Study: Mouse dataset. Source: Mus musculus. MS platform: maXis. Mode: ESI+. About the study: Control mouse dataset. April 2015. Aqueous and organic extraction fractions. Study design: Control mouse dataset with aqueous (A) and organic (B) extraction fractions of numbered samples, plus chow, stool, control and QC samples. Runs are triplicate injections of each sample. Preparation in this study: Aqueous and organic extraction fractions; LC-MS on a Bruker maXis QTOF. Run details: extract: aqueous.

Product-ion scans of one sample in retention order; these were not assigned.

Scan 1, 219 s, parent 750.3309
strong (>30%): 516.2302 498.2142 346.1226 328.1146 286.1389 245.0767 213.0863 171.1130 143.1169 129.1014

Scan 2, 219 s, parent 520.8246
strong (>30%): 227.1736 227.0984 226.1162 199.1797 185.0961 129.1016 120.0786 110.0711
medium (5-30%): 208.1018 183.1479

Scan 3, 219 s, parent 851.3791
strong (>30%): 851.3755 629.3104 611.2991 516.2311 498.2148 403.1468 346.1216 245.0736 226.1189 129.1012

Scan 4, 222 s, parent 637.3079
strong (>30%): 585.2462 226.1166 213.0864 211.1424 129.1010 120.0786
medium (5-30%): 244.1275 240.1325 185.0905 102.0526

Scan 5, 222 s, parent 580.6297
strong (>30%): 466.2664 351.2011 323.2073 251.1483 226.1546 223.1540 211.1459 183.1462 130.0513 129.1006

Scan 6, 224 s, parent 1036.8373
strong (>30%): 1036.8475 387.1518 316.1129
medium (5-30%): 487.2178 486.2190 388.1537 317.1166 288.1178 245.0778 187.0682

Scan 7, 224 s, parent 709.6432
strong (>30%): 240.1328 129.1017
medium (5-30%): 344.1260 244.1291 226.1184 213.0855 185.0912 184.1069 130.1049 102.0532

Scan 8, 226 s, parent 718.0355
strong (>30%): 718.0356 226.1184 129.1015
medium (5-30%): 505.2398 344.1267 260.1956 244.1288 240.1334 213.0863 209.0925

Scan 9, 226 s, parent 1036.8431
strong (>30%): 1036.8344 486.2195 387.1507 316.1139 227.0649
medium (5-30%): 288.1218 245.0742 244.0909 213.0892 185.0921

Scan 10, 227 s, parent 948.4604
strong (>30%): 387.1497 316.1129 227.0659
medium (5-30%): 948.4622 486.2156 317.1162 301.1487 288.1194 245.0755 187.0702

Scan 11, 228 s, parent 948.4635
strong (>30%): 387.1501 316.1133 227.0650
medium (5-30%): 948.4669 388.1526 317.1163 301.1518 288.1178 245.0755 133.0591

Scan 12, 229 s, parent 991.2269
strong (>30%): 387.1497 316.1126 245.0773 190.0790
medium (5-30%): 288.1178 286.0979 227.0641 216.0947 199.0771 129.1015

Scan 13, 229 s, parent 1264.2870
strong (>30%): 1264.2776 387.1483 316.1099
medium (5-30%): 1259.2831 1257.9341 1210.1335 644.0148 486.2247 388.1610 288.1190

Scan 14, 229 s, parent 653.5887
strong (>30%): 621.8392 301.0700 267.1080 235.1178 203.0656 197.1268 129.1011
medium (5-30%): 244.0914 187.0697 147.0791

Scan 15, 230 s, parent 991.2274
strong (>30%): 988.4938 387.1493 316.1137 288.1113 244.1268 227.0662 226.1187 129.1000
medium (5-30%): 245.0795 204.0918

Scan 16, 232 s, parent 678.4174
strong (>30%): 467.2665 466.2643 351.2023
medium (5-30%): 563.3505 369.2106 323.2064 254.1509 227.1018 155.0815 129.0997

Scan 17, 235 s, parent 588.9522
strong (>30%): 346.2460 244.1283 129.1016 120.0812
medium (5-30%): 245.1370 226.1183 218.1510 215.1395 207.1104 159.0764

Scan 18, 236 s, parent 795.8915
strong (>30%): 345.1574 344.1544 293.1666 212.0997 202.0819 198.1203 136.0741 129.1004 110.0699
medium (5-30%): 243.1459

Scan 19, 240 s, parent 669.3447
strong (>30%): 622.0295 244.1303 213.0869 129.1010
medium (5-30%): 271.0588 263.1343 226.1189 207.1183 185.0885 159.0778

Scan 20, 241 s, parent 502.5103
strong (>30%): 255.0649 129.1014
medium (5-30%): 256.0694 226.1183 213.0852 209.0907 207.1121 147.1127 130.0883 110.0675

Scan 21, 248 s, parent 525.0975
strong (>30%): 525.1011 481.1104 439.0986 277.0454 255.0641 129.1010
medium (5-30%): 278.0508 173.1271 169.1027 110.0710

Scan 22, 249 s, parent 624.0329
strong (>30%): 622.0292
medium (5-30%): 540.0040 477.9893

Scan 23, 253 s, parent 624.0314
strong (>30%): 622.0291
medium (5-30%): 540.0051 477.9871
weak (<5%): 558.0138

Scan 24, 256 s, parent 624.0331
strong (>30%): 622.0286
medium (5-30%): 540.0060 477.9892
weak (<5%): 558.0175

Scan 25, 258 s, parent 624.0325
strong (>30%): 622.0288
medium (5-30%): 540.0050 477.9878

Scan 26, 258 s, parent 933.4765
strong (>30%): 933.4746
medium (5-30%): 920.1249 906.7657 814.4100 807.3564 780.5076 678.3969 245.1323 226.1147 159.0899

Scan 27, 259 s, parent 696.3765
strong (>30%): 581.2895 471.2514 454.2217 341.1476 340.1606 227.1745 226.1165 201.1192 136.0749 129.1009

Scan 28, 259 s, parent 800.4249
strong (>30%): 800.4244 631.3268 630.3206 426.2356 355.1950 199.1067
medium (5-30%): 256.1272 238.1166 226.1170 129.1001

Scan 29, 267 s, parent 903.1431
strong (>30%): 762.4434 582.2887 483.2181 456.2797 310.2123 246.1441 226.1180 211.1432 183.1487 147.0763

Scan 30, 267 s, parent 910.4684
strong (>30%): 762.4420 456.2803 355.1629 246.1439 226.1168 211.1438 197.1262 183.1491 169.1319 147.0768
